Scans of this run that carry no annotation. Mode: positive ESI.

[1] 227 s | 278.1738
91.0147 47 | 105.0330 56 | 117.0349 67 | 155.0565 41 | 178.0516 29 | 179.0591 39 | 191.0608 100 | 192.0664 28 | 203.0620 31 | 204.0694 35 | 205.0778 59 | 218.0870 72 | 233.1122 76 | 278.1740 31

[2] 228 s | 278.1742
91.0147 51 | 105.0331 59 | 117.0350 68 | 155.0565 40 | 178.0515 32 | 179.0590 39 | 191.0608 100 | 192.0664 28 | 203.0622 34 | 204.0696 34 | 205.0778 56 | 218.0873 68 | 233.1120 63 | 278.1737 25

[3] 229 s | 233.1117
91.0147 44 | 115.0187 29 | 117.0353 20 | 155.0563 21 | 178.0512 22 | 190.0514 21 | 191.0607 75 | 203.0632 91 | 204.0702 62 | 205.0778 51 | 217.0783 36 | 218.0869 100 | 219.0905 25 | 233.1122 39

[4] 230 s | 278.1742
91.0148 53 | 105.0331 59 | 117.0351 70 | 155.0563 39 | 178.0517 32 | 179.0591 38 | 191.0609 100 | 192.0669 27 | 203.0624 34 | 204.0696 35 | 205.0777 57 | 218.0872 73 | 233.1121 60 | 278.1737 26

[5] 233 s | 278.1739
91.0147 50 | 105.0331 56 | 117.0351 65 | 129.0371 25 | 155.0565 40 | 178.0520 24 | 179.0587 33 | 191.0609 100 | 192.0666 27 | 203.0626 33 | 204.0697 38 | 205.0777 51 | 218.0871 68 | 233.1115 58

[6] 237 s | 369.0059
98.9373 64 | 116.9509 53 | 129.0714 20 | 152.9771 45 | 155.0525 21 | 285.0594 29 | 303.0706 44 | 303.1112 55 | 307.9759 36 | 308.9792 39 | 327.1091 100 | 327.9907 20 | 345.1183 74 | 351.9454 21

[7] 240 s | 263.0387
98.9371 16 | 110.0339 14 | 116.9534 11 | 134.9640 6 | 152.9793 7 | 166.9959 6 | 190.9744 10 | 207.0072 10 | 208.0148 6 | 208.9862 19 | 225.0217 100 | 226.0212 21 | 227.0045 23 | 228.0002 7

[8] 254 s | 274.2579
70.0200 2 | 88.0361 10 | 98.9370 4 | 102.0532 4 | 106.0495 10 | 117.0342 2 | 191.0625 2 | 205.0790 2 | 212.2119 2 | 218.0878 2 | 230.2262 2 | 256.2447 23 | 257.2501 2 | 274.2567 100

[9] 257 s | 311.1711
98.9370 13 | 111.0083 15 | 116.9509 6 | 153.0249 30 | 155.0539 7 | 163.0837 10 | 181.0227 4 | 181.0970 9 | 191.0819 19 | 209.0945 100 | 210.0978 10 | 237.0935 18 | 238.0978 4 | 303.1056 4

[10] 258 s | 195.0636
69.0007 2 | 70.0213 3 | 83.0192 9 | 98.0223 2 | 109.0036 5 | 110.0351 28 | 111.0198 2 | 111.0385 2 | 123.0085 18 | 124.0136 2 | 138.0345 100 | 139.0378 9 | 154.0444 3 | 195.0632 28

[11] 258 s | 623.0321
289.9277 6 | 331.9415 10 | 351.9486 9 | 393.9621 20 | 413.9695 13 | 415.9647 12 | 455.9814 19 | 457.9775 7 | 475.9891 21 | 477.9840 35 | 540.0029 90 | 541.0062 11 | 558.0145 29 | 623.0308 100

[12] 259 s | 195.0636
69.0004 2 | 70.0216 1 | 83.0191 8 | 98.0217 3 | 109.0035 5 | 110.0351 27 | 111.0201 2 | 111.0382 2 | 123.0086 15 | 124.0789 2 | 138.0347 100 | 139.0375 8 | 154.0434 4 | 195.0636 25

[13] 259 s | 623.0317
289.9272 6 | 331.9412 11 | 351.9501 8 | 393.9618 20 | 413.9690 14 | 415.9644 11 | 455.9819 18 | 457.9782 6 | 475.9889 20 | 477.9842 35 | 540.0035 94 | 541.0056 11 | 558.0144 30 | 623.0316 100

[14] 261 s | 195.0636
70.0210 2 | 81.0027 1 | 83.0194 8 | 98.0216 2 | 109.0033 4 | 110.0354 25 | 111.0373 2 | 123.0092 18 | 124.0127 2 | 124.0779 2 | 138.0349 100 | 139.0379 8 | 154.0448 2 | 195.0636 25

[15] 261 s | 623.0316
289.9282 7 | 331.9420 11 | 351.9488 8 | 393.9619 22 | 413.9692 13 | 415.9649 12 | 455.9811 19 | 457.9775 6 | 475.9892 20 | 477.9845 36 | 540.0037 90 | 541.0059 10 | 558.0144 30 | 623.0313 100

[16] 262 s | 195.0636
69.0015 2 | 70.0216 2 | 83.0193 8 | 98.0216 2 | 109.0037 4 | 110.0354 24 | 111.0215 1 | 111.0379 2 | 123.0091 15 | 124.0785 2 | 138.0346 100 | 139.0376 9 | 154.0439 3 | 195.0630 25

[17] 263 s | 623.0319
289.9285 7 | 331.9422 12 | 351.9491 9 | 393.9621 21 | 413.9691 14 | 415.9653 12 | 455.9815 18 | 457.9794 6 | 475.9886 20 | 477.9844 34 | 540.0034 93 | 541.0048 11 | 558.0153 29 | 623.0317 100

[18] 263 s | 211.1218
70.0210 70 | 72.0003 20 | 86.0553 28 | 98.0223 91 | 114.0555 29 | 127.0521 10 | 130.9727 12 | 138.0959 92 | 154.0449 100 | 155.0486 12 | 155.1250 30 | 183.1238 33 | 194.0932 11 | 211.1208 57

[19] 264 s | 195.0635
68.9998 1 | 70.0207 2 | 83.0190 5 | 98.0223 2 | 109.0033 4 | 110.0354 24 | 111.0188 1 | 111.0368 1 | 123.0088 15 | 124.0776 1 | 138.0347 100 | 139.0370 9 | 154.0432 3 | 195.0634 25

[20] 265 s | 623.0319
289.9285 7 | 331.9413 11 | 351.9490 9 | 393.9617 21 | 413.9698 12 | 415.9642 13 | 455.9814 20 | 457.9773 6 | 475.9895 21 | 477.9844 36 | 540.0037 95 | 541.0054 10 | 558.0141 28 | 623.0314 100

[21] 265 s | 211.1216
70.0215 54 | 86.0552 30 | 98.0222 99 | 114.0559 45 | 127.0521 10 | 134.0278 14 | 138.0966 95 | 139.0998 11 | 152.0400 11 | 153.0382 16 | 154.0448 100 | 155.0496 14 | 183.1235 23 | 211.1209 65

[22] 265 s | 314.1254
184.0865 6 | 212.0847 13 | 213.0877 2 | 240.0848 1 | 268.0797 100 | 269.0833 15 | 270.0875 2 | 286.0905 10 | 287.0942 2

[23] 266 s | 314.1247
184.0873 6 | 185.0918 1 | 212.0847 16 | 213.0869 3 | 268.0796 100 | 269.0824 16 | 270.0840 2 | 286.0916 12 | 287.0952 2

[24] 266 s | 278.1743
91.0150 43 | 105.0326 65 | 117.0347 62 | 129.0370 26 | 155.0573 32 | 178.0501 25 | 179.0581 28 | 191.0611 100 | 192.0673 25 | 204.0686 31 | 205.0782 52 | 218.0882 42 | 233.1122 49 | 278.1744 19

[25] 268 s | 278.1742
91.0140 28 | 105.0328 47 | 117.0356 45 | 155.0572 28 | 178.0509 25 | 179.0596 34 | 191.0608 100 | 192.0653 33 | 203.0619 38 | 204.0701 43 | 205.0762 39 | 218.0855 56 | 233.1127 53 | 278.1732 22

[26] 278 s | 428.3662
69.0247 5 | 97.0615 6 | 104.9552 12 | 182.9263 16 | 195.0090 7 | 200.9388 13 | 262.9614 24 | 264.9395 7 | 309.2655 100 | 310.2692 43 | 311.2805 98 | 312.2855 14 | 324.3173 8 | 344.9665 9

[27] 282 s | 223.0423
73.0042 8 | 91.0175 5 | 150.9935 7 | 169.0078 22 | 170.9877 5 | 190.9768 56 | 191.9769 8 | 196.9510 12 | 207.0085 45 | 208.0117 10 | 208.9896 100 | 209.9895 17 | 210.9851 10 | 214.9629 8

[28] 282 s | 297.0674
73.0038 9 | 91.0177 8 | 225.0222 41 | 227.0014 8 | 248.9697 13 | 265.0011 24 | 266.0051 7 | 266.9823 73 | 267.9822 18 | 268.9789 11 | 281.0355 24 | 283.0143 100 | 284.0150 21 | 285.0115 15

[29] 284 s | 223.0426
73.0031 6 | 150.9937 7 | 169.0075 20 | 170.9869 7 | 190.9767 59 | 191.9774 10 | 192.9741 6 | 196.9514 9 | 207.0095 41 | 208.0096 8 | 208.9890 100 | 209.9894 15 | 210.9859 10 | 214.9651 6

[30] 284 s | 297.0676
73.0033 10 | 91.0176 9 | 207.0086 7 | 225.0217 49 | 227.0031 9 | 248.9696 14 | 265.0016 31 | 266.9824 84 | 267.9826 18 | 268.9769 9 | 281.0353 26 | 283.0149 100 | 284.0156 27 | 285.0087 16

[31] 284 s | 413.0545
130.9509 16 | 166.9771 24 | 204.9778 17 | 222.9918 35 | 241.0043 100 | 242.0052 13 | 242.9832 29 | 259.0166 28 | 353.0287 35 | 355.0220 12 | 371.0407 70 | 372.0424 21 | 373.0321 20 | 389.0476 25

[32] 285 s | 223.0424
73.0037 6 | 150.9953 7 | 169.0075 15 | 170.9866 4 | 190.9767 60 | 191.9759 9 | 192.9720 5 | 196.9523 8 | 207.0090 47 | 208.0113 9 | 208.9893 100 | 209.9902 20 | 210.9856 10 | 214.9637 7

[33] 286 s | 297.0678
73.0035 13 | 91.0174 8 | 225.0224 48 | 227.0027 9 | 248.9701 10 | 265.0025 26 | 266.0031 9 | 266.9824 85 | 267.9826 22 | 268.9794 17 | 281.0350 23 | 283.0148 100 | 284.0157 28 | 285.0111 13

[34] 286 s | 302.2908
64.9329 4 | 88.0359 15 | 102.0529 6 | 106.0489 10 | 258.2632 4 | 269.9795 5 | 284.2803 22 | 286.0137 4 | 297.0832 5 | 302.2908 100

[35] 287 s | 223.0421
91.0153 10 | 98.9370 12 | 132.9784 8 | 136.9999 7 | 169.0085 13 | 190.9763 60 | 196.9508 17 | 198.9590 8 | 207.0082 55 | 208.9886 100 | 209.9888 19 | 210.9846 18 | 214.9622 10 | 216.9806 7

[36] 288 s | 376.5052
76.9637 5 | 104.9566 7 | 148.9824 5 | 166.9915 6 | 211.1209 6 | 252.9522 10 | 255.2138 100 | 256.2184 32 | 257.2185 5 | 292.9710 10 | 318.2254 7 | 320.2443 14 | 353.1548 12 | 374.3145 9

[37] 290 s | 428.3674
83.0439 3 | 98.9393 2 | 104.9560 4 | 121.0656 3 | 182.9267 9 | 262.9670 3 | 264.9410 3 | 309.2654 100 | 310.2687 24 | 311.2811 42 | 312.2834 6 | 324.3166 2 | 325.3176 2 | 428.3666 6

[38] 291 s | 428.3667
95.0467 2 | 97.0617 2 | 104.9546 5 | 155.0523 2 | 182.9265 5 | 200.9362 2 | 262.9614 3 | 264.9398 2 | 309.2644 100 | 310.2697 20 | 311.2806 55 | 312.2848 10 | 324.3121 10 | 428.3640 9

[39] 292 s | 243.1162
70.0217 3 | 98.0215 8 | 98.9371 100 | 99.9410 7 | 102.9308 6 | 116.9515 62 | 117.9554 4 | 120.0466 12 | 120.9435 3 | 124.0520 5 | 134.9653 23 | 152.9771 20 | 154.0456 9 | 157.9830 3

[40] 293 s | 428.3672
83.0444 3 | 95.0462 3 | 97.0634 2 | 104.9561 3 | 182.9270 4 | 262.9651 2 | 264.9373 2 | 307.2468 2 | 309.2651 100 | 310.2685 20 | 311.2796 53 | 312.2854 7 | 324.3146 5 | 428.3647 6

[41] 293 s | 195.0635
69.0003 2 | 70.0211 2 | 83.0188 9 | 98.0214 3 | 109.0039 6 | 110.0355 22 | 111.0190 2 | 111.0376 2 | 123.0088 14 | 124.0788 2 | 138.0347 100 | 139.0373 8 | 154.0463 2 | 195.0636 27

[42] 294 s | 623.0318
289.9268 7 | 331.9410 11 | 351.9488 8 | 393.9621 22 | 413.9700 14 | 415.9643 14 | 455.9810 19 | 457.9778 5 | 475.9886 20 | 477.9839 37 | 540.0032 89 | 541.0062 10 | 558.0148 31 | 623.0320 100

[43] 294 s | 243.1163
70.0203 5 | 71.9095 4 | 98.9374 100 | 102.9306 5 | 103.0170 12 | 116.9512 85 | 118.9855 4 | 120.0458 24 | 124.0515 6 | 134.9641 53 | 152.9769 23 | 154.0456 17

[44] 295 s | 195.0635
69.0001 2 | 70.0210 1 | 83.0189 8 | 98.0212 4 | 109.0032 5 | 110.0355 26 | 111.0368 2 | 123.0087 16 | 124.0785 2 | 138.0346 100 | 139.0369 8 | 154.0441 4 | 195.0634 25

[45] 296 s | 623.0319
289.9287 6 | 331.9420 10 | 351.9490 8 | 393.9622 22 | 413.9698 13 | 415.9647 14 | 455.9819 18 | 457.9772 6 | 475.9893 20 | 477.9842 37 | 540.0034 91 | 541.0058 11 | 558.0148 29 | 623.0317 100

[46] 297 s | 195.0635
69.0002 2 | 70.0216 1 | 81.0036 1 | 83.0194 7 | 97.0016 1 | 98.0211 2 | 109.0032 4 | 110.0355 26 | 111.0372 2 | 123.0089 15 | 138.0347 100 | 139.0381 7 | 154.0441 5 | 195.0631 24

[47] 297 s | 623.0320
289.9279 6 | 331.9417 11 | 351.9494 9 | 393.9620 20 | 413.9689 13 | 415.9643 12 | 455.9825 18 | 457.9781 6 | 475.9880 22 | 477.9845 34 | 540.0031 91 | 541.0064 10 | 558.0144 31 | 623.0318 100

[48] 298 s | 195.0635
69.0002 2 | 70.0215 2 | 83.0194 8 | 97.0006 1 | 98.0228 2 | 109.0034 5 | 110.0353 28 | 111.0190 2 | 111.0389 2 | 123.0089 16 | 138.0347 100 | 139.0377 8 | 154.0435 2 | 195.0633 27

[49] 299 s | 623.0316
289.9276 7 | 331.9413 9 | 351.9480 7 | 393.9623 21 | 413.9686 13 | 415.9651 12 | 455.9823 17 | 457.9776 6 | 475.9889 20 | 477.9845 34 | 540.0034 88 | 541.0054 11 | 558.0147 31 | 623.0316 100

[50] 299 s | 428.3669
83.0453 1 | 85.0637 1 | 95.0468 2 | 104.9547 3 | 109.0665 2 | 182.9262 3 | 200.9389 2 | 262.9641 2 | 309.2654 100 | 310.2683 21 | 311.2804 55 | 312.2843 8 | 324.3151 2 | 428.3670 8

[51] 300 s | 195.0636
68.9999 3 | 70.0209 3 | 83.0191 8 | 98.0216 3 | 109.0038 5 | 110.0353 26 | 111.0191 2 | 111.0367 2 | 123.0093 17 | 124.0793 2 | 138.0348 100 | 139.0376 10 | 154.0432 4 | 195.0631 28

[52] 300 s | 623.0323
289.9276 6 | 331.9411 11 | 351.9481 8 | 393.9618 21 | 413.9682 12 | 415.9650 13 | 455.9818 18 | 457.9771 5 | 475.9882 21 | 477.9841 37 | 540.0031 87 | 541.0062 10 | 558.0148 28 | 623.0313 100

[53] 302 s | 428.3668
83.0438 1 | 93.0306 1 | 95.0472 2 | 104.9546 1 | 121.0666 2 | 135.0840 1 | 182.9257 3 | 309.2648 100 | 310.2680 20 | 311.2804 70 | 312.2836 11 | 313.2976 2 | 324.3140 5 | 428.3646 7

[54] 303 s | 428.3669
83.0451 1 | 97.0629 1 | 107.0483 1 | 109.0649 3 | 182.9258 5 | 262.9628 2 | 264.9386 2 | 307.2497 1 | 309.2649 100 | 310.2682 20 | 311.2804 80 | 312.2846 11 | 324.3098 3 | 428.3681 6

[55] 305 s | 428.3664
64.9328 2 | 83.0450 2 | 95.0462 2 | 99.0065 1 | 104.9553 1 | 109.0674 2 | 182.9267 3 | 200.9356 1 | 309.2650 100 | 310.2673 24 | 311.2800 88 | 312.2845 10 | 324.3156 4 | 428.3641 5

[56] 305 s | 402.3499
104.9544 1 | 109.0628 1 | 281.2327 4 | 282.2397 1 | 283.2470 100 | 284.2505 19 | 311.2818 11 | 312.2834 2 | 402.3461 5

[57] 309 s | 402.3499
85.0614 1 | 104.9544 2 | 115.9260 1 | 120.0679 1 | 148.9830 1 | 281.2310 4 | 282.2359 1 | 283.2472 100 | 284.2512 20 | 285.2501 2 | 311.2806 15 | 312.2850 5 | 400.3020 2 | 402.3462 4

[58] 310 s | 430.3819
81.0290 2 | 95.0480 2 | 104.9550 2 | 109.0657 2 | 182.9262 3 | 200.9393 1 | 264.9356 1 | 309.2644 53 | 310.2683 13 | 311.2807 100 | 312.2828 21 | 313.2895 2 | 428.3633 2 | 430.3817 8

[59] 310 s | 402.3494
104.9564 2 | 281.2298 4 | 282.2344 1 | 283.2476 100 | 284.2501 17 | 285.2553 4 | 311.2807 11 | 312.2850 3 | 313.2868 1 | 400.3397 1 | 400.3644 1 | 402.3476 4

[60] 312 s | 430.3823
69.0256 1 | 97.0622 2 | 104.9551 2 | 135.0840 1 | 137.1020 1 | 182.9257 3 | 309.2645 54 | 310.2671 12 | 311.2805 100 | 312.2830 20 | 313.2908 1 | 324.3163 2 | 428.3646 3 | 430.3817 6

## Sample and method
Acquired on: impact HD
Sample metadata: run type: blank
Title: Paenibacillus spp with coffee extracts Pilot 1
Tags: Paenibacillus, Coffee
Accession: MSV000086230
